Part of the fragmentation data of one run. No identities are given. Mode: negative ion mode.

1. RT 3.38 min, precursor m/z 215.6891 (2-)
(60.567,13)
(122.893,20)
(125.872,1000)
(126.880,66)
(128.995,11)
(141.912,13)
(157.863,267)
(166.992,27)
(170.870,44)
(194.987,44)
(195.006,17)
(219.099,30)

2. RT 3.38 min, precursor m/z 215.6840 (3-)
(60.920,21)
(122.893,20)
(125.872,1000)
(126.881,53)
(128.995,14)
(157.863,276)
(166.993,20)
(170.870,32)
(171.102,11)
(194.988,29)

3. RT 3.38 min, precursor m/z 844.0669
(60.917,1000)
(139.920,399)
(303.805,432)
(453.421,438)
(510.782,399)
(702.145,438)
(702.261,521)
(801.987,490)

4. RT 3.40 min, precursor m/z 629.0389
(51.020,16)
(76.072,15)
(97.918,14)
(137.156,15)
(148.917,13)
(629.040,1000)

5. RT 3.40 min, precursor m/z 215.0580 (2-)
(122.893,36)
(125.872,1000)
(126.881,78)
(128.995,30)
(153.128,37)
(157.862,283)
(159.042,41)
(166.992,125)
(170.870,38)
(182.860,61)
(186.898,23)
(194.987,153)
(195.007,31)
(219.121,81)

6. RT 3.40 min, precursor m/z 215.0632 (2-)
(122.893,39)
(125.872,1000)
(126.880,52)
(128.995,72)
(153.128,33)
(157.863,263)
(159.042,37)
(166.992,109)
(182.860,62)
(186.897,26)
(194.987,178)
(195.007,47)
(197.118,29)
(219.107,57)

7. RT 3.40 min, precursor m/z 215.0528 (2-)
(122.894,53)
(125.872,1000)
(126.880,79)
(128.995,42)
(153.128,30)
(157.863,272)
(159.043,38)
(166.993,87)
(170.870,38)
(182.860,48)
(186.897,25)
(194.988,147)
(195.007,39)
(219.099,60)

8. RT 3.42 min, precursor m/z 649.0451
(213.015,22)
(215.180,149)
(215.207,64)
(347.012,17)
(348.022,15)
(367.021,29)
(387.026,29)
(434.027,15)
(435.022,208)
(436.351,17)
(580.048,28)
(621.176,14)
(629.032,33)
(649.046,1000)

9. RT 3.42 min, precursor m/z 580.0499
(60.923,12)
(303.731,7)
(309.084,7)
(367.035,72)
(491.048,10)
(559.036,19)
(560.045,9)
(580.050,1000)

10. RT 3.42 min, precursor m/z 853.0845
(76.052,76)
(83.003,84)
(184.128,78)
(213.241,83)
(215.782,1000)
(226.747,74)
(257.766,82)
(289.183,81)
(290.971,85)
(307.292,89)
(853.088,590)

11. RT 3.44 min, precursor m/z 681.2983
(59.079,44)
(78.958,1000)
(111.932,39)
(195.214,49)
(213.014,93)
(265.921,45)
(273.200,48)
(285.127,115)
(447.133,95)
(452.037,131)
(453.035,183)
(653.304,229)
(681.298,529)

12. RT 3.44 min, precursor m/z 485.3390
(78.958,36)
(140.011,31)
(196.038,70)
(214.049,24)
(288.293,1000)
(485.343,52)

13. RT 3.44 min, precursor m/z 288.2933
(60.919,6)
(60.922,5)
(160.841,17)
(240.988,8)
(268.984,12)
(288.293,1000)

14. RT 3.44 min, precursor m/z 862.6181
(128.876,273)
(213.015,585)
(219.023,1000)
(450.264,319)
(629.193,380)
(677.729,285)

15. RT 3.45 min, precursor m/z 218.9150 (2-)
(127.869,191)
(129.866,724)
(132.990,266)
(160.842,851)
(170.987,334)
(174.989,1000)
(175.037,254)
(178.993,504)
(184.877,194)
(190.992,346)
(198.982,415)
(199.000,544)
(201.835,617)
(202.886,256)

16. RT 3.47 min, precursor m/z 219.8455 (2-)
(60.920,7)
(129.866,25)
(160.842,30)
(161.856,8)
(181.897,5)
(184.876,14)
(201.835,25)
(201.879,10)
(202.887,15)
(219.845,1000)

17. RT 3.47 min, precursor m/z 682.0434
(78.958,1000)
(139.909,53)
(143.011,65)
(145.855,53)
(149.000,61)
(213.014,219)
(229.012,67)
(285.126,114)
(447.134,70)
(453.035,514)
(650.056,61)
(653.299,122)
(654.308,117)
(682.039,213)

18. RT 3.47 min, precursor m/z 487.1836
(73.040,664)
(78.958,95)
(85.040,53)
(173.058,88)
(196.039,92)
(217.103,257)
(242.086,37)
(259.107,825)
(280.159,42)
(288.293,492)
(289.296,1000)
(290.300,445)
(487.184,543)

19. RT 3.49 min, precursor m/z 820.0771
(110.964,73)
(128.988,76)
(218.928,243)
(218.954,118)
(275.896,79)
(293.018,68)
(332.257,68)
(346.948,76)
(499.306,70)
(758.512,70)
(820.076,1000)

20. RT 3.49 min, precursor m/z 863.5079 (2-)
(135.435,342)
(168.891,358)
(170.780,353)
(238.923,337)
(367.017,669)
(435.020,1000)
(580.051,554)
(650.048,450)
(711.007,634)
(711.149,555)
(1398.775,387)

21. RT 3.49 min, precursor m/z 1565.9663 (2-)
(157.681,122)
(215.936,347)
(215.961,1000)
(304.378,108)
(394.628,140)
(905.000,135)

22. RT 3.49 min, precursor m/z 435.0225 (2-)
(60.740,12)
(152.995,7)
(215.931,33)
(215.958,25)
(301.704,9)
(307.002,10)
(311.129,6)
(318.034,6)
(327.005,20)
(347.013,16)
(367.018,10)
(374.990,7)
(415.020,26)
(435.023,1000)

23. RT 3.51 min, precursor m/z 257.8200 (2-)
(60.922,14)
(203.832,17)
(211.206,10)
(219.846,499)
(221.843,1000)
(257.818,27)

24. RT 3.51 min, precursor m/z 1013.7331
(196.039,100)
(198.803,77)
(218.997,118)
(219.019,307)
(288.293,1000)
(485.342,291)
(740.777,85)

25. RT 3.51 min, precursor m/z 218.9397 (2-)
(60.625,222)
(127.869,147)
(128.870,167)
(129.866,465)
(160.841,610)
(170.987,308)
(174.990,1000)
(175.038,211)
(178.993,563)
(190.992,354)
(198.983,606)
(198.999,692)
(201.834,329)
(202.889,190)

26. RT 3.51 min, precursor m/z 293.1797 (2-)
(55.704,10)
(60.625,17)
(82.459,10)
(96.959,512)
(103.919,13)
(193.158,11)
(217.497,55)
(224.997,10)
(242.985,11)
(244.983,16)
(252.990,33)
(272.999,42)
(293.180,1000)
(301.700,10)

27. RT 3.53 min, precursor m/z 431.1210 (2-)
(60.579,48)
(127.869,60)
(128.877,102)
(171.055,68)
(173.058,395)
(187.096,51)
(199.038,596)
(218.675,46)
(218.701,130)
(231.010,54)
(231.075,1000)
(370.996,59)
(390.994,126)
(410.999,147)

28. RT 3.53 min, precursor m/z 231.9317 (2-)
(84.938,238)
(99.925,779)
(100.933,299)
(115.920,530)
(116.928,494)
(127.869,550)
(129.936,292)
(142.944,363)
(143.951,416)
(144.923,230)
(175.942,1000)
(181.897,351)
(186.934,487)
(187.942,659)

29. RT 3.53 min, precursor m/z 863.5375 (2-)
(163.670,141)
(213.014,176)
(218.169,1000)
(367.019,164)
(387.018,158)
(435.018,553)
(580.053,178)
(650.047,195)
(664.143,171)
(844.748,186)
(1078.896,180)

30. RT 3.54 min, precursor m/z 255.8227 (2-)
(112.985,23)
(201.834,18)
(217.850,18)
(218.705,20)
(219.846,1000)
(255.822,16)

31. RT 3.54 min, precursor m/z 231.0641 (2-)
(99.925,154)
(115.920,136)
(127.869,172)
(140.960,168)
(156.955,154)
(159.042,446)
(167.067,295)
(175.941,211)
(184.950,719)
(187.941,163)
(190.992,182)
(210.999,232)
(218.708,122)
(231.064,1000)

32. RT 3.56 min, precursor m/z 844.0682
(95.020,187)
(219.100,1000)
(301.701,236)
(321.044,211)
(437.671,203)
(518.062,203)

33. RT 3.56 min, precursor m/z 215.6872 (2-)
(60.567,14)
(122.893,16)
(125.872,1000)
(126.880,80)
(127.870,13)
(128.995,11)
(157.863,261)
(166.993,17)
(170.870,38)
(194.987,37)
(195.006,15)
(197.118,17)
(219.098,35)

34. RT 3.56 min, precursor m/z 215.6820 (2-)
(60.919,18)
(60.922,17)
(122.893,24)
(125.872,1000)
(126.880,85)
(157.863,264)
(159.042,16)
(166.992,30)
(170.870,42)
(194.987,37)
(195.006,13)

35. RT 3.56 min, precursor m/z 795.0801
(60.915,255)
(60.918,406)
(116.970,250)
(144.147,223)
(537.258,268)
(701.439,507)
(795.082,1000)

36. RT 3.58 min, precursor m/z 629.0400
(55.903,14)
(119.114,16)
(159.850,16)
(219.094,54)
(219.119,32)
(312.013,18)
(401.424,19)
(592.240,17)
(629.039,1000)

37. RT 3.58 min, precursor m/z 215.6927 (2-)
(60.567,14)
(122.894,14)
(125.872,1000)
(126.880,81)
(127.869,12)
(157.863,278)
(166.993,19)
(170.871,34)
(194.988,29)
(195.007,14)
(197.118,11)
(219.109,26)
(219.134,15)

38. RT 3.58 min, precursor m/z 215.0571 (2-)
(60.566,39)
(122.894,48)
(125.872,1000)
(126.880,88)
(128.994,39)
(153.128,34)
(157.863,289)
(166.992,92)
(170.870,40)
(182.859,111)
(186.899,29)
(194.988,157)
(195.006,32)
(219.119,78)

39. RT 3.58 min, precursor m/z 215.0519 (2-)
(122.893,32)
(125.873,1000)
(126.880,74)
(128.995,34)
(153.128,32)
(157.863,259)
(166.993,80)
(170.870,33)
(182.860,86)
(186.897,24)
(194.987,135)
(195.006,36)
(197.120,36)
(219.113,75)

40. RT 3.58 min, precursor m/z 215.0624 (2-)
(122.893,52)
(125.872,1000)
(126.881,80)
(128.995,45)
(153.128,33)
(157.863,304)
(159.042,50)
(166.993,106)
(170.870,42)
(182.859,83)
(194.987,174)
(195.007,43)
(197.119,37)
(219.098,62)

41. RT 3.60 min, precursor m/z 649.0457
(122.931,15)
(213.015,24)
(215.190,206)
(347.014,23)
(367.018,19)
(385.026,15)
(387.022,15)
(435.023,207)
(439.425,15)
(472.030,16)
(580.055,30)
(608.334,14)
(629.040,43)
(649.046,1000)

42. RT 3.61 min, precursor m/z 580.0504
(60.921,13)
(60.924,8)
(78.958,17)
(123.125,7)
(208.090,7)
(367.036,87)
(379.187,9)
(491.048,20)
(522.142,8)
(524.463,9)
(540.033,8)
(559.036,20)
(560.046,18)
(580.050,1000)

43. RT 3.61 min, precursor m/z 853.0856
(195.919,148)
(215.767,716)
(215.793,1000)
(293.170,187)
(853.089,880)

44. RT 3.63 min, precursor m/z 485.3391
(78.958,55)
(140.011,38)
(152.995,12)
(196.038,126)
(214.048,21)
(288.293,1000)
(485.341,73)

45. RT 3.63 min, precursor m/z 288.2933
(160.841,11)
(267.992,6)
(268.984,8)
(288.293,1000)

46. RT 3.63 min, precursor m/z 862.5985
(862.072,232)
(863.068,1000)
(1966.663,5)
(3630.510,6)
(4206.651,5)

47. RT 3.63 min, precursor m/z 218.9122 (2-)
(127.869,270)
(129.866,265)
(132.990,181)
(160.842,704)
(170.987,354)
(174.990,752)
(175.037,183)
(178.992,377)
(190.992,188)
(198.982,280)
(199.000,376)
(201.835,368)
(201.879,177)
(215.521,1000)

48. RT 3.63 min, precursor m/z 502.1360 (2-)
(60.797,86)
(65.304,56)
(125.872,621)
(126.880,243)
(141.867,128)
(157.862,137)
(160.842,90)
(162.837,72)
(168.891,88)
(194.062,51)
(215.512,621)
(379.723,49)
(429.107,1000)
(509.227,51)

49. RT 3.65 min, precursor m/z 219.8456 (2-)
(129.867,21)
(159.893,5)
(160.842,36)
(161.856,7)
(184.876,11)
(201.835,11)
(201.880,10)
(202.887,20)
(219.846,1000)

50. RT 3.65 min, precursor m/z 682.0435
(78.958,85)
(105.006,39)
(143.011,148)
(213.014,393)
(229.009,66)
(239.012,48)
(312.101,37)
(403.030,43)
(425.967,38)
(453.033,1000)
(650.054,80)
(682.042,500)

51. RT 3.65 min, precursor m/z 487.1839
(60.919,19)
(60.923,29)
(73.040,212)
(78.958,100)
(85.040,34)
(140.011,53)
(173.058,27)
(196.038,113)
(197.040,45)
(259.107,322)
(288.293,490)
(289.297,1000)
(290.300,514)
(487.184,182)

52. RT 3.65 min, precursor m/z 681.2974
(78.958,449)
(143.011,264)
(213.015,469)
(215.272,658)
(229.008,134)
(379.995,110)
(452.037,657)
(453.034,1000)
(587.648,131)
(634.605,111)
(653.307,134)

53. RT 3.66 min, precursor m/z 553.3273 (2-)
(60.846,114)
(64.893,64)
(78.958,114)
(137.870,73)
(148.481,52)
(196.038,141)
(215.277,808)
(219.599,54)
(270.656,65)
(288.293,1000)
(292.542,61)
(300.308,55)
(485.337,187)
(518.218,53)

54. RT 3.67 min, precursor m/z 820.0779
(60.917,194)
(60.921,235)
(60.924,158)
(61.914,148)
(93.061,124)
(98.976,133)
(153.999,139)
(412.194,158)
(678.391,170)
(820.072,1000)

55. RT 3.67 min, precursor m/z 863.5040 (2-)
(213.013,509)
(435.021,1000)
(580.043,468)
(649.057,400)
(650.057,445)
(701.804,704)
(1326.487,385)
(1696.430,458)

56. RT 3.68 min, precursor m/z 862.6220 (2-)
(60.926,784)
(60.930,369)
(65.059,283)
(80.407,400)
(83.680,314)
(213.015,928)
(308.140,300)
(710.397,1000)
(791.683,290)

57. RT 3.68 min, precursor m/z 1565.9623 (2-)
(134.314,144)
(137.244,116)
(216.717,1000)
(422.019,115)
(823.948,121)
(1405.932,163)

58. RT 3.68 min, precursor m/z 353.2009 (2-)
(60.672,40)
(96.959,300)
(102.948,50)
(109.062,22)
(122.975,28)
(146.938,40)
(174.878,33)
(194.987,39)
(216.708,189)
(264.990,27)
(266.988,29)
(312.989,54)
(332.996,37)
(353.201,1000)

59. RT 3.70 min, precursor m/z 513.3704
(78.958,50)
(86.029,20)
(152.995,21)
(168.043,23)
(218.132,100)
(224.068,85)
(288.293,1000)
(346.728,18)
(513.371,46)

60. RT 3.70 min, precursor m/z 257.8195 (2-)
(203.832,16)
(218.927,12)
(219.846,494)
(221.842,1000)
(257.819,28)

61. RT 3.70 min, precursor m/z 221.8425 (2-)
(162.839,53)
(176.837,14)
(184.878,6)
(186.873,6)
(202.888,6)
(203.832,29)
(203.876,7)
(204.884,8)
(219.003,6)
(219.029,6)
(219.845,7)
(221.843,1000)
(239.853,6)

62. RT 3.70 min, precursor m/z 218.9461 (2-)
(127.869,290)
(129.867,672)
(160.842,946)
(170.987,445)
(174.989,1000)
(175.037,285)
(178.992,476)
(184.876,277)
(190.993,353)
(198.982,530)
(199.000,553)
(201.835,852)
(201.879,327)
(202.887,389)

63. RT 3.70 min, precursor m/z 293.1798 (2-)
(60.626,13)
(73.110,7)
(92.995,13)
(96.959,492)
(103.919,9)
(164.836,13)
(217.511,52)
(233.003,9)
(242.281,8)
(244.982,11)
(252.990,23)
(272.996,24)
(293.180,1000)
(301.665,10)

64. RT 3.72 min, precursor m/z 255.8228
(112.985,16)
(201.835,10)
(217.850,21)
(219.845,1000)
(255.823,19)

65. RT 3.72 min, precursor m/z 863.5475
(60.913,519)
(60.918,651)
(60.922,639)
(60.925,709)
(185.108,482)
(213.015,1000)
(627.056,500)
(643.337,586)

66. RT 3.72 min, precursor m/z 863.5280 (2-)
(149.760,138)
(213.013,157)
(215.935,206)
(215.961,1000)
(234.139,114)
(301.654,144)
(435.019,375)
(506.146,136)
(580.045,147)
(650.050,267)
(795.406,109)
(1583.657,131)

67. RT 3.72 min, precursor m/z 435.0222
(162.839,5)
(219.034,24)
(257.894,5)
(290.988,6)
(306.999,6)
(327.006,22)
(347.011,22)
(367.022,6)
(372.890,5)
(374.990,9)
(395.008,10)
(415.014,21)
(435.023,1000)

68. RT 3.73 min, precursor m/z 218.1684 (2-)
(60.569,23)
(88.332,17)
(127.870,1000)
(128.878,62)
(159.860,325)
(170.987,21)
(172.867,40)
(173.996,20)
(174.990,81)
(178.991,35)
(181.897,73)
(198.981,26)
(198.999,36)
(200.890,17)

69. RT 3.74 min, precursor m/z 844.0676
(60.920,1000)
(210.755,471)
(333.402,503)
(702.145,569)

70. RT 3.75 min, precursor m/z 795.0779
(215.963,265)
(215.989,1000)
(394.670,119)
(467.346,121)
(795.082,491)

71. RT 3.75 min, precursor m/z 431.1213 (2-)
(60.603,62)
(64.374,50)
(128.877,84)
(162.839,50)
(173.058,521)
(187.097,85)
(199.037,752)
(211.067,47)
(218.092,223)
(231.009,121)
(231.075,1000)
(370.992,54)
(390.993,82)
(411.007,185)

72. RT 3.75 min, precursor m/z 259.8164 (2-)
(52.847,12)
(60.926,31)
(64.506,11)
(192.988,12)
(199.038,18)
(199.508,14)
(203.831,12)
(217.850,16)
(221.842,1000)
(223.839,618)
(226.908,12)
(238.993,20)
(244.875,17)
(259.817,39)

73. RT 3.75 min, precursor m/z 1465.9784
(172.002,287)
(204.015,283)
(234.731,289)
(301.709,1000)
(550.244,321)
(709.000,474)

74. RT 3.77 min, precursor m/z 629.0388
(70.997,15)
(73.986,16)
(119.946,16)
(561.317,18)
(629.039,1000)

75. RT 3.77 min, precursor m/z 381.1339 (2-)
(53.096,33)
(59.812,33)
(60.568,50)
(96.959,157)
(154.053,128)
(154.460,34)
(157.520,33)
(186.832,33)
(208.076,98)
(219.120,154)
(240.067,91)
(340.982,150)
(360.995,64)
(381.135,1000)

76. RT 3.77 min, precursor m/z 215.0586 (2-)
(122.893,45)
(125.872,1000)
(126.880,72)
(128.995,32)
(153.128,24)
(157.862,297)
(166.992,68)
(170.871,40)
(182.860,68)
(186.897,40)
(194.988,120)
(195.006,25)
(197.119,26)
(219.121,64)

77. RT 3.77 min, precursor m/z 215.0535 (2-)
(122.894,51)
(125.872,1000)
(126.880,73)
(128.995,34)
(157.862,286)
(159.043,34)
(166.992,60)
(170.871,44)
(182.860,53)
(186.898,34)
(194.987,112)
(195.006,28)
(197.119,28)
(219.126,40)

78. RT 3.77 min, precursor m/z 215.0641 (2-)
(122.893,50)
(125.872,1000)
(126.881,79)
(128.995,25)
(157.863,275)
(159.042,23)
(166.992,54)
(170.870,30)
(182.860,59)
(186.897,27)
(194.988,107)
(195.006,25)
(197.118,26)
(219.101,51)

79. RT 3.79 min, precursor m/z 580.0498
(60.921,17)
(367.035,81)
(491.049,18)
(511.059,9)
(559.040,21)
(560.045,25)
(580.050,1000)

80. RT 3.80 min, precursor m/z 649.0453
(142.118,13)
(213.014,22)
(219.100,26)
(219.126,41)
(347.014,16)
(350.671,15)
(367.018,22)
(387.025,22)
(430.834,18)
(435.023,183)
(521.015,21)
(580.055,24)
(629.038,38)
(649.046,1000)

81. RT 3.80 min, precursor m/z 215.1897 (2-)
(60.920,14)
(122.893,28)
(125.872,1000)
(126.880,69)
(128.995,24)
(153.128,25)
(157.863,297)
(159.042,18)
(166.992,52)
(170.870,41)
(182.859,42)
(194.987,79)
(195.007,16)
(197.118,15)

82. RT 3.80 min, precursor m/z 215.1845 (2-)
(116.995,15)
(122.893,45)
(125.872,1000)
(126.880,79)
(128.995,23)
(157.863,299)
(166.992,36)
(170.871,35)
(182.860,43)
(186.897,20)
(194.987,78)
(195.006,18)
(197.117,16)
(219.094,34)

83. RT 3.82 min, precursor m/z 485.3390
(78.958,42)
(140.011,37)
(196.038,97)
(214.049,17)
(215.781,80)
(288.293,1000)
(301.707,12)
(485.341,80)

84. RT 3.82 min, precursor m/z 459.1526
(160.841,42)
(162.839,37)
(219.019,95)
(245.091,1000)
(254.064,25)
(361.144,22)
(459.152,348)

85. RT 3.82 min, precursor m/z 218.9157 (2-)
(127.870,211)
(129.866,449)
(160.842,1000)
(170.987,193)
(174.989,565)
(178.992,217)
(184.876,198)
(190.992,190)
(198.982,315)
(198.999,300)
(201.834,563)
(201.880,151)
(202.887,178)
(215.219,921)

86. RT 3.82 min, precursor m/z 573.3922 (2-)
(56.163,81)
(60.561,124)
(75.312,75)
(77.360,83)
(78.958,73)
(83.277,80)
(131.106,74)
(137.072,75)
(185.512,76)
(219.372,284)
(224.071,105)
(246.729,90)
(288.293,1000)
(513.369,197)

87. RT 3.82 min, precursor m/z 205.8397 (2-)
(118.992,11)
(123.877,17)
(125.872,1000)
(157.863,249)
(160.842,292)
(161.849,279)
(162.983,22)
(205.840,30)
(219.358,11)
(223.840,11)

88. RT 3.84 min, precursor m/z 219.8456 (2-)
(129.867,20)
(160.842,55)
(161.856,7)
(184.876,13)
(201.835,20)
(201.879,10)
(202.887,16)
(219.845,1000)

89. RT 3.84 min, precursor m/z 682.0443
(62.069,36)
(137.876,38)
(143.011,162)
(213.014,390)
(229.009,56)
(239.012,54)
(352.154,41)
(453.034,1000)
(650.057,108)
(682.044,416)

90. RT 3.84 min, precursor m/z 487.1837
(73.040,741)
(85.040,106)
(173.058,108)
(194.115,51)
(196.038,81)
(215.924,395)
(215.950,95)
(259.059,46)
(259.107,1000)
(288.294,206)
(289.297,438)
(290.300,184)
(343.669,44)
(487.183,617)

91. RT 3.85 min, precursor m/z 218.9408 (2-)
(61.987,138)
(127.869,154)
(128.870,156)
(129.867,338)
(160.842,1000)
(170.987,177)
(174.989,626)
(178.992,242)
(190.991,194)
(198.981,270)
(199.000,252)
(201.835,496)
(201.879,209)
(202.887,194)

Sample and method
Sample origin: Danio rerio
Acquired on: Thermo Q Exactive HF-X Orbitrap
Study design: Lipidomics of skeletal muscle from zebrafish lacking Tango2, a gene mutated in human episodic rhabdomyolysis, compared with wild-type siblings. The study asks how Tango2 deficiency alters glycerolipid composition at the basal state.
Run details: method: reversed phase C18, positive/negative switching, lipidomics; time: 4 weeks; genotype: tango2 mutant; material: muscle; chromatography: Reversed phase; ACQUITY UPLC BEH C18 (100 x 2.1mm,1.7um)
Study: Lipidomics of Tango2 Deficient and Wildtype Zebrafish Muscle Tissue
